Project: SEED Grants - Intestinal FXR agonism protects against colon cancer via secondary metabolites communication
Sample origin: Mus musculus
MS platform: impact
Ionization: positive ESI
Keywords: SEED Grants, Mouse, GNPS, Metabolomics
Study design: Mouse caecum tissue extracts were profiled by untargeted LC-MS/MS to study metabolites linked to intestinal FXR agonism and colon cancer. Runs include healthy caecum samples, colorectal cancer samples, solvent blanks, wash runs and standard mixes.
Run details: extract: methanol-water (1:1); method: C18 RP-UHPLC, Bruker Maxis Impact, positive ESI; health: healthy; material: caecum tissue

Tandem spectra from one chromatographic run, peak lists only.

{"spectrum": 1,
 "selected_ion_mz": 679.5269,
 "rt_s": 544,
 "mzs": [223.049, 279.110, 312.285, 453.115, 509.178, 510.181, 538.509, 539.514, 565.240, 621.299],
 "intensities": [17, 16, 24, 19, 55, 17, 100, 37, 24, 33]}

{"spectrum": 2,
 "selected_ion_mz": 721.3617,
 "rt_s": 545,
 "mzs": [101.071, 102.070, 149.130, 184.069, 627.152, 667.191, 668.206, 683.222, 684.225, 685.214],
 "intensities": [14, 3, 3, 12, 4, 5, 3, 100, 19, 4]}

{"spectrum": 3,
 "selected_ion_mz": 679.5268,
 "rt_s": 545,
 "mzs": [279.110, 294.274, 312.285, 453.114, 509.178, 520.500, 521.505, 538.510, 539.512, 540.514],
 "intensities": [4, 4, 11, 4, 10, 7, 3, 100, 30, 5]}

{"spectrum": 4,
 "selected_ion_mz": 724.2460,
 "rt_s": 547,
 "mzs": [101.072, 582.537, 583.541, 627.154, 667.188, 668.175, 683.219, 684.224, 685.221, 686.222],
 "intensities": [4, 19, 3, 3, 7, 3, 100, 30, 38, 10]}

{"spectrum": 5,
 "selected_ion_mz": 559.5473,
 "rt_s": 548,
 "mzs": [131.086, 331.306, 419.207, 541.535, 542.467, 542.542, 543.546, 557.451, 557.558, 559.547],
 "intensities": [5, 10, 6, 100, 6, 40, 9, 5, 5, 78]}

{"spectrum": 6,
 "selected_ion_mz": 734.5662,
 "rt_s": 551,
 "mzs": [264.265, 265.251, 282.275, 283.279, 300.285, 536.496, 554.506, 555.510, 572.515, 573.519],
 "intensities": [26, 10, 66, 15, 31, 22, 100, 37, 27, 10]}

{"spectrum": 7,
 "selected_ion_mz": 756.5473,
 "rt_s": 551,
 "mzs": [109.104, 159.113, 163.143, 264.265, 462.261, 480.272, 502.328, 576.472, 594.518, 756.548],
 "intensities": [1, 1, 1, 1, 1, 1, 1, 1, 1, 100]}

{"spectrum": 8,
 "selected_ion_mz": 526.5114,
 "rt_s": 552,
 "mzs": [232.129, 252.270, 270.276, 271.277, 282.275, 283.278, 300.285, 301.289, 512.401, 526.509],
 "intensities": [49, 14, 69, 14, 100, 22, 62, 20, 24, 25]}

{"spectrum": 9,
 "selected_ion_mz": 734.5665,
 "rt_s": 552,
 "mzs": [264.264, 265.250, 282.275, 283.281, 300.285, 536.497, 537.498, 554.506, 555.510, 572.515],
 "intensities": [34, 13, 79, 12, 36, 31, 12, 100, 41, 27]}

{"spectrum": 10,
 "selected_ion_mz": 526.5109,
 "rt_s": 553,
 "mzs": [232.132, 252.261, 270.274, 271.280, 282.273, 283.278, 300.284, 301.284, 512.402, 526.514],
 "intensities": [19, 17, 67, 16, 100, 18, 87, 16, 17, 31]}

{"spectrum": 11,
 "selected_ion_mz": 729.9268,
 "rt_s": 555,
 "mzs": [126.054, 144.065, 186.071, 187.078, 204.084, 252.263, 264.264, 265.268, 282.277, 548.535],
 "intensities": [20, 15, 46, 9, 58, 19, 100, 21, 23, 28]}

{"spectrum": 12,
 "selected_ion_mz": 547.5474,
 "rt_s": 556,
 "mzs": [264.265, 333.323, 334.325, 529.536, 530.539, 531.537, 531.568, 532.483, 545.535, 547.547],
 "intensities": [9, 27, 9, 100, 41, 4, 3, 4, 4, 67]}

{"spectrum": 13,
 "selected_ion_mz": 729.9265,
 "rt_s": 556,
 "mzs": [126.053, 138.054, 144.063, 186.073, 204.082, 264.265, 265.267, 282.275, 548.529, 549.529],
 "intensities": [36, 39, 32, 62, 64, 100, 30, 16, 17, 13]}

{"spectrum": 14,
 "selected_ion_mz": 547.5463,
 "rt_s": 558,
 "mzs": [235.092, 240.269, 264.261, 305.290, 333.322, 334.326, 529.538, 530.540, 531.539, 547.547],
 "intensities": [5, 6, 7, 8, 38, 10, 93, 55, 10, 100]}

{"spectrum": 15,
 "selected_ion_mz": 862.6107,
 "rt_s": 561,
 "mzs": [252.267, 264.264, 265.268, 282.273, 490.490, 502.491, 520.499, 521.503, 522.501, 844.601],
 "intensities": [7, 100, 18, 21, 5, 13, 43, 15, 5, 11]}

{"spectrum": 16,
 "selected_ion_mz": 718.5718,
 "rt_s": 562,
 "mzs": [254.246, 266.280, 284.291, 300.285, 302.303, 520.504, 538.512, 539.515, 556.521, 557.524],
 "intensities": [11, 15, 34, 8, 9, 26, 100, 37, 25, 12]}

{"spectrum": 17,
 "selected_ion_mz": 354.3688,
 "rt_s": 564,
 "mzs": [136.085, 170.152, 198.946, 201.086, 237.107, 284.292, 285.293, 313.337, 352.303, 354.366],
 "intensities": [3, 5, 3, 3, 3, 59, 16, 3, 3, 100]}

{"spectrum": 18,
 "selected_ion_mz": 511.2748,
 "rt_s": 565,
 "mzs": [99.082, 113.073, 135.117, 142.936, 160.950, 218.118, 369.347, 385.256, 468.384, 485.272],
 "intensities": [6, 8, 8, 100, 18, 10, 8, 8, 11, 7]}

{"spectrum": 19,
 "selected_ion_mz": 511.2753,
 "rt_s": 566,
 "mzs": [120.077, 139.089, 142.936, 164.013, 175.150, 218.116, 252.074, 441.271, 468.372, 469.259],
 "intensities": [9, 6, 100, 7, 7, 9, 6, 7, 11, 8]}

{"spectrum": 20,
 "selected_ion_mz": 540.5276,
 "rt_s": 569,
 "mzs": [252.269, 264.265, 270.273, 282.274, 283.277, 284.288, 300.286, 301.295, 538.528, 540.535],
 "intensities": [7, 12, 9, 51, 19, 25, 65, 11, 100, 32]}

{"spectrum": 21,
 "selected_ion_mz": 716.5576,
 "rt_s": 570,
 "mzs": [252.265, 264.265, 265.268, 282.275, 506.484, 518.486, 519.489, 520.500, 536.497, 698.548],
 "intensities": [19, 100, 21, 12, 5, 21, 10, 6, 12, 4]}

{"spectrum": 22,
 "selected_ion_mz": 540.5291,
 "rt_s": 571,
 "mzs": [252.262, 264.265, 282.275, 283.280, 284.291, 285.296, 300.284, 301.286, 538.527, 540.536],
 "intensities": [2, 4, 18, 5, 8, 3, 15, 4, 100, 12]}

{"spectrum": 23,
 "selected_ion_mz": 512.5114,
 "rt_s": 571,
 "mzs": [142.939, 150.095, 179.065, 179.142, 201.167, 218.115, 219.171, 263.258, 342.031, 512.512],
 "intensities": [10, 1, 1, 1, 1, 9, 1, 1, 1, 100]}

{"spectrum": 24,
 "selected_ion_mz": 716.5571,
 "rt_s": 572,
 "mzs": [252.264, 253.267, 264.264, 265.268, 272.253, 282.273, 506.490, 518.485, 519.488, 536.495],
 "intensities": [23, 3, 100, 24, 3, 14, 5, 20, 9, 12]}

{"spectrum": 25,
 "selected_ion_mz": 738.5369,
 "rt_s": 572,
 "mzs": [86.017, 118.073, 142.936, 431.085, 432.091, 449.093, 699.200, 700.207, 701.196, 738.536],
 "intensities": [6, 5, 7, 8, 5, 17, 100, 24, 19, 88]}

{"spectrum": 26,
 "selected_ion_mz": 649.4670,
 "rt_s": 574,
 "mzs": [128.030, 367.219, 407.246, 408.250, 435.275, 562.437, 563.433, 631.453, 647.460, 649.467],
 "intensities": [3, 2, 12, 4, 5, 18, 4, 4, 5, 100]}

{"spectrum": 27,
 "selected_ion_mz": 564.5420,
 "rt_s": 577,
 "mzs": [252.266, 282.274, 283.280, 300.290, 301.286, 310.306, 311.306, 326.296, 562.562, 564.543],
 "intensities": [1, 3, 2, 2, 1, 3, 1, 1, 1, 100]}

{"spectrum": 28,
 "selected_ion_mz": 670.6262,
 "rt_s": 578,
 "mzs": [264.264, 265.250, 282.275, 283.278, 300.286, 301.289, 443.309, 634.607, 652.617, 653.623],
 "intensities": [60, 40, 100, 25, 47, 14, 13, 15, 66, 21]}

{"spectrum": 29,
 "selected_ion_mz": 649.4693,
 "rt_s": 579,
 "mzs": [282.273, 343.219, 407.248, 421.261, 422.267, 562.435, 563.440, 631.461, 647.491, 649.471],
 "intensities": [7, 10, 8, 25, 4, 14, 5, 4, 4, 100]}

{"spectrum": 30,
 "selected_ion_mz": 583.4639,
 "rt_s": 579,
 "mzs": [250.251, 262.249, 263.253, 264.265, 280.260, 281.263, 300.285, 303.231, 568.530, 583.461],
 "intensities": [9, 100, 16, 8, 14, 3, 6, 4, 5, 8]}

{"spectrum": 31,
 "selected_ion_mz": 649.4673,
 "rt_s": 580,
 "mzs": [128.032, 334.229, 343.220, 403.251, 421.262, 422.265, 562.436, 563.447, 631.462, 649.469],
 "intensities": [5, 4, 4, 4, 20, 7, 25, 5, 8, 100]}

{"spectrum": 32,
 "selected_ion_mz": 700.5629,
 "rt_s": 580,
 "mzs": [252.264, 256.262, 264.265, 265.268, 282.274, 502.494, 520.500, 521.501, 682.552, 683.550],
 "intensities": [11, 3, 100, 19, 14, 4, 9, 4, 5, 3]}

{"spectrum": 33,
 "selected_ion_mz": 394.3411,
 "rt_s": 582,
 "mzs": [134.095, 199.106, 253.153, 267.172, 268.178, 269.182, 322.246, 323.253, 324.256, 394.342],
 "intensities": [21, 1, 4, 2, 17, 5, 7, 3, 2, 100]}

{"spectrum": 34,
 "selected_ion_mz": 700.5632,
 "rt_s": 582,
 "mzs": [252.266, 264.264, 265.269, 282.277, 355.064, 520.501, 521.499, 697.530, 698.531, 698.974],
 "intensities": [11, 100, 22, 13, 6, 12, 5, 7, 24, 7]}

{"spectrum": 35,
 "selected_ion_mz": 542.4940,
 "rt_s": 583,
 "mzs": [252.265, 253.270, 254.246, 262.248, 270.277, 506.485, 507.489, 524.497, 525.498, 539.539],
 "intensities": [40, 14, 27, 59, 75, 43, 13, 100, 34, 17]}

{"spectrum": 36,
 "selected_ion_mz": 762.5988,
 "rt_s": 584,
 "mzs": [264.262, 282.273, 283.288, 300.286, 311.309, 564.532, 582.538, 583.536, 600.543, 601.549],
 "intensities": [22, 42, 10, 28, 10, 22, 100, 27, 21, 14]}

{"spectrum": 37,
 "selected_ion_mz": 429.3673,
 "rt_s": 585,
 "mzs": [149.095, 163.110, 165.089, 166.091, 175.110, 177.089, 191.105, 205.119, 219.134, 429.365],
 "intensities": [16, 16, 100, 13, 8, 24, 23, 18, 8, 11]}

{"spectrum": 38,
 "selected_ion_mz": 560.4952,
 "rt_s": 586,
 "mzs": [219.206, 250.250, 254.110, 262.249, 263.253, 264.269, 280.261, 281.257, 557.566, 558.573],
 "intensities": [3, 13, 4, 100, 24, 9, 15, 3, 4, 5]}

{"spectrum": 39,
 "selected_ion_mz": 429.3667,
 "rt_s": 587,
 "mzs": [139.074, 149.097, 163.112, 165.089, 166.092, 175.108, 177.088, 191.105, 205.118, 429.366],
 "intensities": [10, 11, 25, 100, 11, 12, 11, 23, 15, 9]}

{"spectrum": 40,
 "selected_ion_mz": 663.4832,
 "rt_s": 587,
 "mzs": [334.230, 403.259, 421.260, 422.268, 558.437, 576.456, 577.454, 645.471, 646.472, 663.484],
 "intensities": [3, 2, 16, 4, 3, 15, 5, 5, 4, 100]}

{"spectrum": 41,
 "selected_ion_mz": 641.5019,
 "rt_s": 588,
 "mzs": [106.049, 145.059, 237.218, 238.222, 266.244, 267.250, 294.239, 312.249, 381.271, 399.280],
 "intensities": [12, 46, 100, 21, 46, 12, 57, 23, 29, 19]}

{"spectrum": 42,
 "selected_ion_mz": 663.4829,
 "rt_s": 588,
 "mzs": [128.029, 334.231, 403.253, 421.261, 422.265, 576.452, 577.457, 645.472, 646.476, 663.483],
 "intensities": [2, 3, 1, 19, 3, 14, 5, 4, 2, 100]}

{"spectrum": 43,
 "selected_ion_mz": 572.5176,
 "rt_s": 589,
 "mzs": [264.265, 265.252, 270.276, 282.275, 283.279, 300.285, 301.292, 536.493, 554.505, 555.510],
 "intensities": [57, 22, 10, 100, 17, 43, 11, 16, 52, 18]}

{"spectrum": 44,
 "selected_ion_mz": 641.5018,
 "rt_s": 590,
 "mzs": [106.050, 145.059, 237.218, 238.222, 266.244, 267.248, 294.239, 312.250, 381.269, 399.281],
 "intensities": [15, 43, 100, 16, 52, 10, 48, 17, 26, 14]}

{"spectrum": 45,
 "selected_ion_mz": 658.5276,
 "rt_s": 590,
 "mzs": [106.047, 145.060, 237.218, 238.220, 266.244, 294.240, 295.242, 312.249, 381.271, 399.280],
 "intensities": [14, 28, 100, 16, 41, 69, 15, 35, 33, 20]}

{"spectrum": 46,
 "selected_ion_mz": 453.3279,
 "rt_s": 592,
 "mzs": [104.997, 187.035, 188.036, 189.042, 205.043, 208.161, 268.085, 319.278, 395.406, 453.329],
 "intensities": [4, 100, 18, 4, 5, 4, 4, 4, 5, 12]}

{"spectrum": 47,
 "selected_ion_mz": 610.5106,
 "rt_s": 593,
 "mzs": [119.087, 121.099, 252.266, 264.265, 265.268, 266.272, 282.276, 283.280, 592.500, 593.510],
 "intensities": [1, 1, 6, 100, 15, 2, 13, 3, 3, 2]}

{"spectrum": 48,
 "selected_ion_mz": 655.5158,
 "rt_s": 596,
 "mzs": [145.059, 233.222, 251.236, 280.260, 281.264, 308.253, 326.263, 395.283, 413.293, 653.370],
 "intensities": [52, 27, 46, 100, 12, 87, 36, 44, 23, 14]}

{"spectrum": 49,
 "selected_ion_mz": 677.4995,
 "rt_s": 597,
 "mzs": [348.245, 417.268, 435.274, 436.280, 544.462, 590.466, 591.468, 615.499, 659.493, 677.499],
 "intensities": [2, 2, 12, 4, 1, 10, 3, 2, 4, 100]}

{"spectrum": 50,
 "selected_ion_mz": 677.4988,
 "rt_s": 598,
 "mzs": [128.032, 348.246, 417.271, 435.277, 436.282, 590.469, 591.472, 659.490, 660.492, 677.499],
 "intensities": [2, 2, 1, 14, 3, 12, 4, 4, 2, 100]}

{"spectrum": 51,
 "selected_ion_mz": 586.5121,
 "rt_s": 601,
 "mzs": [203.180, 252.266, 264.265, 265.269, 266.271, 282.275, 283.277, 550.487, 568.494],
 "intensities": [1, 8, 100, 18, 2, 17, 5, 2, 1]}

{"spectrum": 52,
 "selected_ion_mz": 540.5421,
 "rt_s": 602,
 "mzs": [262.250, 263.253, 264.260, 265.269, 266.269, 281.275, 471.333, 524.494, 538.557, 540.544],
 "intensities": [13, 12, 3, 4, 2, 2, 2, 2, 2, 100]}

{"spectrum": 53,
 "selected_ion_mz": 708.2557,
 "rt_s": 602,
 "mzs": [651.203, 652.201, 667.230, 668.233, 669.229, 670.231, 671.208, 685.240, 687.239, 708.260],
 "intensities": [11, 9, 100, 46, 72, 25, 9, 10, 7, 9]}

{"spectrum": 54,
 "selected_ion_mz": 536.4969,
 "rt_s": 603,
 "mzs": [250.248, 252.265, 256.259, 262.249, 263.253, 264.264, 265.267, 280.259, 282.275, 283.278],
 "intensities": [5, 7, 3, 100, 17, 55, 9, 10, 9, 3]}

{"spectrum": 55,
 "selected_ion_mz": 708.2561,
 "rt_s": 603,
 "mzs": [433.118, 651.201, 667.230, 668.228, 669.226, 670.211, 670.254, 671.219, 685.235, 686.228],
 "intensities": [7, 11, 100, 28, 51, 8, 6, 10, 12, 7]}

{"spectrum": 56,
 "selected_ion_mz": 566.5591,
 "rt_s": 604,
 "mzs": [107.087, 252.263, 253.263, 262.248, 263.254, 264.265, 265.270, 282.274, 532.495, 566.559],
 "intensities": [2, 7, 2, 5, 6, 41, 6, 9, 2, 100]}

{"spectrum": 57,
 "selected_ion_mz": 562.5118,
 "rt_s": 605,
 "mzs": [250.251, 252.265, 262.249, 263.253, 264.265, 265.268, 280.260, 282.276, 283.277, 544.498],
 "intensities": [7, 16, 59, 14, 100, 19, 11, 16, 5, 3]}

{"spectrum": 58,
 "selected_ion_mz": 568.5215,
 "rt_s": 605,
 "mzs": [252.267, 253.264, 264.265, 265.268, 266.272, 282.275, 300.292, 310.307, 550.514, 566.558],
 "intensities": [16, 4, 90, 21, 3, 16, 3, 4, 4, 100]}

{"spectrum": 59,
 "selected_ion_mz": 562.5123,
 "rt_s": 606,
 "mzs": [252.266, 253.270, 262.250, 263.252, 264.265, 265.268, 266.274, 282.276, 283.279, 544.502],
 "intensities": [11, 2, 6, 1, 100, 17, 1, 15, 3, 2]}

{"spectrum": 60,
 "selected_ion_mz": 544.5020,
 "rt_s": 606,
 "mzs": [107.083, 135.116, 252.265, 253.269, 264.266, 265.268, 282.276, 283.281, 541.546, 542.553],
 "intensities": [3, 3, 23, 3, 100, 30, 15, 4, 18, 13]}

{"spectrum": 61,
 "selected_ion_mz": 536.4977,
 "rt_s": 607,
 "mzs": [105.070, 195.037, 250.254, 252.263, 262.251, 263.258, 264.266, 265.267, 280.258, 282.273],
 "intensities": [7, 7, 10, 25, 61, 14, 100, 12, 29, 26]}

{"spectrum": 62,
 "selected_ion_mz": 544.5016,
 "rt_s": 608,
 "mzs": [95.088, 252.267, 253.272, 262.247, 264.264, 265.268, 271.271, 282.275, 541.544, 542.553],
 "intensities": [3, 8, 4, 5, 100, 20, 4, 25, 20, 23]}

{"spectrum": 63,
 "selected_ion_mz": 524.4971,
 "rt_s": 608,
 "mzs": [242.244, 250.246, 252.265, 253.270, 264.266, 265.268, 266.272, 282.275, 506.483, 522.591],
 "intensities": [2, 2, 13, 3, 100, 16, 3, 16, 2, 8]}

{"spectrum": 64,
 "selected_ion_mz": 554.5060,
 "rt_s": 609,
 "mzs": [252.265, 253.268, 264.265, 265.269, 282.275, 283.278, 300.286, 506.488, 518.483, 538.511],
 "intensities": [29, 5, 100, 21, 19, 4, 3, 2, 3, 2]}

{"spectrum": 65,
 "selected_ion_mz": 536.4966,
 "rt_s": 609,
 "mzs": [142.936, 252.265, 253.268, 262.252, 264.265, 265.268, 266.272, 282.275, 518.491, 519.488],
 "intensities": [2, 21, 9, 4, 100, 14, 3, 24, 3, 3]}

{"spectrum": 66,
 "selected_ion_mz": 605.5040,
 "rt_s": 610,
 "mzs": [308.322, 321.231, 322.243, 323.252, 324.261, 546.475, 590.418, 603.432, 603.496, 605.502],
 "intensities": [4, 5, 4, 45, 3, 5, 3, 6, 8, 100]}

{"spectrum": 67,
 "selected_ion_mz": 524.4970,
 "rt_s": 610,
 "mzs": [238.248, 250.249, 251.255, 252.262, 264.265, 265.266, 268.260, 282.275, 283.279, 522.589],
 "intensities": [4, 13, 5, 12, 100, 16, 3, 17, 3, 9]}

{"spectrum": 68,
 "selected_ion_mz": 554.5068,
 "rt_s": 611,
 "mzs": [109.102, 252.266, 253.269, 264.265, 265.268, 282.277, 283.281, 300.283, 518.484, 538.510],
 "intensities": [2, 28, 7, 100, 14, 22, 5, 4, 3, 3]}

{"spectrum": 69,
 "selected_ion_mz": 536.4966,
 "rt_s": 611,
 "mzs": [142.937, 252.265, 253.266, 262.249, 264.265, 265.265, 266.267, 282.274, 283.280, 376.387],
 "intensities": [8, 17, 3, 13, 100, 18, 4, 21, 5, 4]}

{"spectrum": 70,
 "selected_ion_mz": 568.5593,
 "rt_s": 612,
 "mzs": [266.283, 282.279, 284.291, 300.285, 312.326, 534.514, 552.529, 553.532, 566.560, 568.566],
 "intensities": [10, 13, 30, 15, 8, 12, 31, 9, 100, 24]}

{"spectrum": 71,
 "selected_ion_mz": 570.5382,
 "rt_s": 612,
 "mzs": [264.267, 266.279, 268.259, 284.292, 300.284, 534.514, 552.530, 553.531, 567.560, 568.566],
 "intensities": [14, 56, 20, 94, 16, 34, 100, 31, 21, 21]}

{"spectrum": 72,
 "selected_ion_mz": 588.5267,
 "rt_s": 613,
 "mzs": [252.264, 253.269, 254.285, 262.250, 264.266, 265.268, 282.276, 284.294, 552.508, 570.521],
 "intensities": [10, 4, 3, 4, 100, 30, 14, 3, 6, 8]}

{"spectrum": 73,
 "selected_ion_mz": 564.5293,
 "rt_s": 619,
 "mzs": [266.282, 267.287, 282.278, 284.293, 285.293, 302.297, 528.511, 546.459, 546.522, 547.522],
 "intensities": [44, 20, 22, 100, 17, 9, 11, 8, 63, 29]}

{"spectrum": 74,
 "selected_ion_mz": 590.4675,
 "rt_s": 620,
 "mzs": [262.255, 264.265, 264.314, 282.272, 301.291, 310.310, 348.246, 587.569, 588.541, 590.470],
 "intensities": [13, 27, 6, 7, 6, 9, 12, 8, 12, 100]}

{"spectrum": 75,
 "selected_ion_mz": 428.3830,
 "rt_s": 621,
 "mzs": [81.070, 83.084, 95.087, 149.149, 159.116, 175.145, 257.219, 258.227, 290.242, 428.383],
 "intensities": [6, 6, 6, 6, 8, 9, 9, 6, 7, 100]}

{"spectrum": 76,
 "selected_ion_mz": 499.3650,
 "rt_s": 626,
 "mzs": [116.987, 133.022, 151.036, 154.057, 181.078, 247.216, 411.315, 412.319, 418.085, 499.367],
 "intensities": [4, 66, 4, 4, 4, 4, 22, 16, 4, 100]}

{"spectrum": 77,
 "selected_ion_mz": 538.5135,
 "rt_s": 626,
 "mzs": [252.268, 253.270, 256.255, 264.265, 265.269, 268.294, 282.275, 283.277, 490.499, 521.504],
 "intensities": [10, 2, 2, 100, 14, 2, 17, 5, 2, 2]}

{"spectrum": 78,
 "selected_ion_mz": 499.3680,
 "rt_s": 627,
 "mzs": [101.072, 133.023, 134.025, 135.034, 151.034, 216.093, 371.190, 411.315, 412.316, 499.366],
 "intensities": [5, 90, 6, 4, 6, 4, 4, 16, 7, 100]}

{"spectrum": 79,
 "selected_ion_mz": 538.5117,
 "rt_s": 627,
 "mzs": [252.265, 253.267, 256.263, 264.265, 265.268, 266.271, 282.276, 283.281, 520.504],
 "intensities": [12, 3, 1, 100, 20, 3, 19, 2, 2]}

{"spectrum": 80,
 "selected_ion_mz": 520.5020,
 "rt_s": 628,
 "mzs": [125.081, 252.263, 256.257, 264.265, 265.270, 266.267, 270.305, 282.275, 283.277, 518.403],
 "intensities": [3, 14, 3, 100, 16, 3, 2, 20, 8, 3]}

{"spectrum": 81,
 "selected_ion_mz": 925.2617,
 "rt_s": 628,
 "mzs": [299.058, 355.065, 356.067, 357.065, 359.027, 371.096, 372.095, 373.082, 429.086, 921.999],
 "intensities": [63, 100, 48, 25, 52, 29, 21, 19, 43, 32]}

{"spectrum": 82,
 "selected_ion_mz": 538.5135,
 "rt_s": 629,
 "mzs": [252.266, 253.268, 256.260, 264.266, 265.269, 266.271, 282.276, 283.279, 520.504],
 "intensities": [12, 2, 2, 100, 19, 1, 15, 3, 2]}

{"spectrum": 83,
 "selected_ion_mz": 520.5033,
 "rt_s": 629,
 "mzs": [240.265, 252.266, 253.269, 256.261, 264.265, 265.271, 266.276, 282.275, 283.275, 520.497],
 "intensities": [1, 12, 2, 2, 100, 16, 1, 14, 2, 2]}

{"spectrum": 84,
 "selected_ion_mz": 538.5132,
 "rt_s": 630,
 "mzs": [252.266, 253.269, 256.260, 264.265, 265.269, 266.272, 282.276, 283.280, 520.502],
 "intensities": [11, 2, 2, 100, 19, 2, 15, 3, 1]}

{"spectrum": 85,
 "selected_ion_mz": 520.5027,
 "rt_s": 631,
 "mzs": [252.265, 253.267, 256.260, 264.265, 265.269, 282.276, 283.280],
 "intensities": [12, 2, 2, 100, 19, 17, 4]}

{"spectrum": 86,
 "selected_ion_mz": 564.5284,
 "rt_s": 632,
 "mzs": [252.266, 253.269, 262.249, 263.255, 264.266, 265.269, 266.272, 282.276, 283.280, 546.516],
 "intensities": [11, 1, 4, 1, 100, 21, 2, 13, 3, 2]}

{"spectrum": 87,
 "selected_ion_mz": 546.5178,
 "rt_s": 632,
 "mzs": [222.180, 252.267, 253.266, 262.254, 263.253, 264.264, 265.271, 282.274, 292.293, 544.542],
 "intensities": [4, 6, 5, 15, 7, 100, 10, 19, 4, 5]}

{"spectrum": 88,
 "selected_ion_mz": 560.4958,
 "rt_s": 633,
 "mzs": [195.036, 252.264, 262.250, 264.264, 266.281, 280.262, 282.272, 557.557, 558.458, 560.502],
 "intensities": [10, 18, 43, 100, 25, 12, 31, 8, 9, 21]}

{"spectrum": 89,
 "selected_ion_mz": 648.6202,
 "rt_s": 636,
 "mzs": [97.099, 252.264, 264.264, 265.270, 282.276, 283.283, 337.098, 630.610, 631.621, 645.491],
 "intensities": [2, 14, 100, 21, 22, 4, 2, 5, 3, 2]}

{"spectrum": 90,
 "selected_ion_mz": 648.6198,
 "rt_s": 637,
 "mzs": [252.265, 264.265, 265.271, 282.275, 283.278, 600.612, 612.596, 613.606, 630.602, 646.615],
 "intensities": [10, 100, 19, 23, 3, 2, 2, 2, 2, 1]}

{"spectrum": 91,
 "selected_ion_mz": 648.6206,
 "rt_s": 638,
 "mzs": [252.266, 253.264, 264.266, 265.269, 282.276, 283.281, 630.595, 630.630, 631.617, 646.632],
 "intensities": [6, 2, 100, 19, 21, 4, 2, 2, 2, 2]}

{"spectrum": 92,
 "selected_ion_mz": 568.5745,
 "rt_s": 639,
 "mzs": [97.069, 105.039, 265.270, 282.268, 513.378, 547.425, 566.329, 566.436, 566.570, 568.573],
 "intensities": [3, 3, 5, 4, 4, 3, 3, 3, 12, 100]}

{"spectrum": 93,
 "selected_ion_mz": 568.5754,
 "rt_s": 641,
 "mzs": [93.070, 104.052, 175.033, 282.287, 300.288, 310.306, 513.385, 548.540, 566.560, 568.575],
 "intensities": [4, 3, 3, 3, 3, 4, 12, 4, 8, 100]}

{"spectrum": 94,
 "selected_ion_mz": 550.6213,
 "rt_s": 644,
 "mzs": [94.075, 244.016, 264.269, 282.273, 291.268, 294.279, 298.339, 548.315, 548.344, 550.621],
 "intensities": [3, 3, 6, 3, 3, 2, 7, 3, 3, 100]}

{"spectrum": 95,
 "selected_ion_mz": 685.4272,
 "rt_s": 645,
 "mzs": [497.266, 498.266, 553.322, 562.510, 608.398, 665.444, 666.464, 685.427],
 "intensities": [1, 1, 1, 1, 1, 1, 1, 100]}

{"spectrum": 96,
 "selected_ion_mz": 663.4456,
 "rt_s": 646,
 "mzs": [383.136, 439.199, 440.200, 495.258, 496.262, 551.321, 552.322, 607.381, 608.384, 663.437],
 "intensities": [11, 27, 14, 100, 32, 53, 13, 24, 10, 7]}

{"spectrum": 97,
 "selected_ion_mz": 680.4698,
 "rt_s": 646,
 "mzs": [439.198, 495.258, 496.267, 551.321, 552.324, 562.512, 607.384, 608.385, 663.447, 664.448],
 "intensities": [23, 100, 25, 98, 27, 10, 62, 21, 32, 19]}

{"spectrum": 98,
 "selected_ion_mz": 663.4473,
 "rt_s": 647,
 "mzs": [383.135, 439.197, 440.200, 495.260, 496.263, 551.322, 552.321, 607.383, 607.460, 608.387],
 "intensities": [14, 47, 16, 100, 19, 39, 16, 16, 8, 12]}

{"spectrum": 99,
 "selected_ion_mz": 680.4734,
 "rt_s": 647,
 "mzs": [439.196, 495.260, 496.263, 497.262, 551.322, 552.324, 607.381, 608.385, 663.447, 664.451],
 "intensities": [32, 100, 22, 10, 90, 26, 71, 19, 35, 10]}

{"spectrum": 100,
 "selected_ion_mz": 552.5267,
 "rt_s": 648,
 "mzs": [250.248, 251.250, 252.264, 264.265, 265.270, 266.312, 278.280, 282.274, 298.351, 550.623],
 "intensities": [23, 10, 16, 88, 24, 3, 19, 15, 6, 100]}

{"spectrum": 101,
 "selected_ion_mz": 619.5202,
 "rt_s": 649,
 "mzs": [264.265, 307.147, 323.253, 331.949, 475.996, 477.985, 540.000, 558.017, 617.441, 619.516],
 "intensities": [67, 32, 91, 43, 65, 41, 96, 100, 31, 93]}

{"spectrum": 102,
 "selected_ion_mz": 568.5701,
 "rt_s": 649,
 "mzs": [244.079, 264.269, 265.101, 266.283, 282.282, 284.287, 301.268, 351.171, 566.564, 568.575],
 "intensities": [7, 10, 8, 14, 11, 10, 7, 7, 18, 100]}

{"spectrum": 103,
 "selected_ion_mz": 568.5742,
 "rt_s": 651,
 "mzs": [133.021, 282.275, 284.286, 310.304, 412.175, 548.542, 549.538, 565.329, 566.567, 568.573],
 "intensities": [8, 8, 26, 9, 7, 19, 15, 8, 8, 100]}

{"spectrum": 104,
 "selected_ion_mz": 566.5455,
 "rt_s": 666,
 "mzs": [252.265, 253.267, 264.265, 265.270, 266.268, 282.275, 283.284, 292.299, 548.531, 549.539],
 "intensities": [13, 3, 100, 20, 2, 14, 2, 5, 1, 2]}

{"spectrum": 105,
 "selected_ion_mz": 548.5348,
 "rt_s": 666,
 "mzs": [252.268, 264.266, 265.271, 280.259, 282.269, 283.284, 316.158, 484.239, 505.289, 518.492],
 "intensities": [33, 100, 11, 10, 10, 9, 8, 8, 7, 8]}

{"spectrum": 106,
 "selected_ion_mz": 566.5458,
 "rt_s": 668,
 "mzs": [252.267, 264.266, 265.270, 280.297, 282.276, 283.280, 284.296, 292.297, 310.305, 530.521],
 "intensities": [11, 100, 21, 1, 15, 3, 2, 5, 1, 1]}

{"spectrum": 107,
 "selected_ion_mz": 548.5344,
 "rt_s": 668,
 "mzs": [252.266, 264.265, 265.269, 271.959, 282.277, 298.345, 310.299, 545.374, 545.532, 546.598],
 "intensities": [10, 100, 22, 6, 39, 9, 7, 8, 7, 6]}

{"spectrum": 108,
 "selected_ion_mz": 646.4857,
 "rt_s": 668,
 "mzs": [210.072, 264.275, 295.159, 365.143, 531.279, 576.518, 588.527, 589.530, 590.529],
 "intensities": [3, 3, 3, 3, 3, 5, 100, 37, 13]}

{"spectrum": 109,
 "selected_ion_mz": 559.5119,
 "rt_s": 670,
 "mzs": [121.102, 191.097, 198.862, 294.273, 295.283, 296.290, 461.996, 489.411, 556.499, 559.512],
 "intensities": [2, 2, 3, 13, 3, 2, 2, 2, 3, 100]}

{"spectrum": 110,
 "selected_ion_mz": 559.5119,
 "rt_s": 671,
 "mzs": [217.042, 233.013, 252.154, 294.277, 295.293, 298.293, 384.900, 422.212, 557.405, 559.511],
 "intensities": [1, 1, 1, 19, 2, 1, 1, 1, 2, 100]}

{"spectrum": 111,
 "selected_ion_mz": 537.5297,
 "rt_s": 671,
 "mzs": [107.089, 181.089, 281.290, 282.276, 283.277, 284.280, 294.276, 295.278, 299.302, 355.065],
 "intensities": [2, 1, 13, 100, 20, 2, 13, 4, 17, 2]}

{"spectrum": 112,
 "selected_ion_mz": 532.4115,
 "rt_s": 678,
 "mzs": [98.921, 135.093, 188.069, 266.118, 266.277, 267.121, 280.137, 487.311, 514.484, 532.409],
 "intensities": [3, 2, 2, 33, 2, 7, 3, 3, 2, 100]}

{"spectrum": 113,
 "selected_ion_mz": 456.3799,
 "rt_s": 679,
 "mzs": [123.038, 184.981, 190.085, 190.136, 191.087, 323.115, 374.106, 387.021, 397.166, 456.379],
 "intensities": [4, 4, 44, 3, 19, 3, 4, 3, 3, 100]}

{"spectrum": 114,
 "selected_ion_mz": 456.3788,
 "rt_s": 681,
 "mzs": [148.075, 149.059, 172.057, 190.084, 191.082, 354.222, 382.296, 383.149, 397.082, 456.382],
 "intensities": [3, 4, 4, 100, 4, 5, 3, 3, 4, 96]}

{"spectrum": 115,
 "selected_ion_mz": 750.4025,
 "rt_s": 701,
 "mzs": [121.966, 301.059, 312.779, 494.232, 709.379, 710.384, 711.375, 712.376, 712.453],
 "intensities": [5, 5, 3, 3, 100, 36, 50, 10, 3]}

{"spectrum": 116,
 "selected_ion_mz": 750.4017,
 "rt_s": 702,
 "mzs": [150.099, 209.151, 434.935, 691.614, 693.352, 709.371, 710.386, 711.381, 712.381, 713.380],
 "intensities": [6, 5, 5, 11, 6, 100, 46, 38, 18, 5]}

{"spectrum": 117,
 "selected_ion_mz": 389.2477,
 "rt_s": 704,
 "mzs": [110.990, 160.047, 162.015, 199.044, 219.046, 239.089, 331.207, 387.244, 387.265, 389.247],
 "intensities": [9, 6, 5, 6, 9, 6, 11, 27, 28, 100]}

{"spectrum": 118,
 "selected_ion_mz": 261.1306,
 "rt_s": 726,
 "mzs": [91.058, 122.057, 131.066, 159.102, 178.130, 189.091, 201.078, 202.132, 206.120, 261.133],
 "intensities": [7, 7, 7, 9, 8, 9, 8, 7, 9, 100]}
